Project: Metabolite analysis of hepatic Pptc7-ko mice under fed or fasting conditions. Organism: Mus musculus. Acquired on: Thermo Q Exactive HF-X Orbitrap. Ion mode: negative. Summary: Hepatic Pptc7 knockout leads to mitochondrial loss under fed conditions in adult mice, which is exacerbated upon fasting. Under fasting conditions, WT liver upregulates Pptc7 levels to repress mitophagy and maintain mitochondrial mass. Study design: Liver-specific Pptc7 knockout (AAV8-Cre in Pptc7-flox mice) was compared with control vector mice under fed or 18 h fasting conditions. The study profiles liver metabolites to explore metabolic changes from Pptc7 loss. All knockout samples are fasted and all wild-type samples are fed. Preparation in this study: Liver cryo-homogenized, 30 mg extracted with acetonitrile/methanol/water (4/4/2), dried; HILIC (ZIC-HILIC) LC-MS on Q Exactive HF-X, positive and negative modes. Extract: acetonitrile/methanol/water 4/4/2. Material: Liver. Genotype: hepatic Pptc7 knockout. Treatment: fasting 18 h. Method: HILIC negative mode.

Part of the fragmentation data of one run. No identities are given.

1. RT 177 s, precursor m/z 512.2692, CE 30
[512.2691, 100]

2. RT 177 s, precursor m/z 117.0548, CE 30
[117.0549, 100] [99.9249, 38] [71.0493, 75] [59.0128, 8]

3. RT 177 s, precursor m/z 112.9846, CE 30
[112.9847, 9] [68.9947, 100]

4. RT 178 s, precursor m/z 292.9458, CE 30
[274.8811, 100] [232.9245, 14] [135.0304, 10]

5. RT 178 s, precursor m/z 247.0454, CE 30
[228.9294, 7] [214.9140, 5] [204.8085, 3] [200.9077, 6] [198.7671, 3] [190.0997, 4] [135.0305, 100] [134.0994, 4] [89.0233, 4] [61.9873, 17]

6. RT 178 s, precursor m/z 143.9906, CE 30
[121.1114, 5] [104.1257, 4] [92.9104, 5] [61.9873, 100] [57.8989, 4] [52.9338, 4] [52.0305, 4]

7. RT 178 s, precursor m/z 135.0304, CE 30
[135.0304, 100] [92.0245, 39]

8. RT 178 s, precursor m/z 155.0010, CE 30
[59.0128, 100]

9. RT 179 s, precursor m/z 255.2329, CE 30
[255.2330, 100] [175.0242, 66] [172.9574, 6] [154.9467, 6] [115.0028, 6] [99.0078, 3] [96.9591, 2]

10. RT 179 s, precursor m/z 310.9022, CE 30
[292.8917, 59] [274.8811, 100]

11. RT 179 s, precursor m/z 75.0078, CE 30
[75.0078, 100] [68.3053, 2] [63.6972, 2]

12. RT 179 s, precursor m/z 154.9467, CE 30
[154.9467, 31] [59.0128, 100]
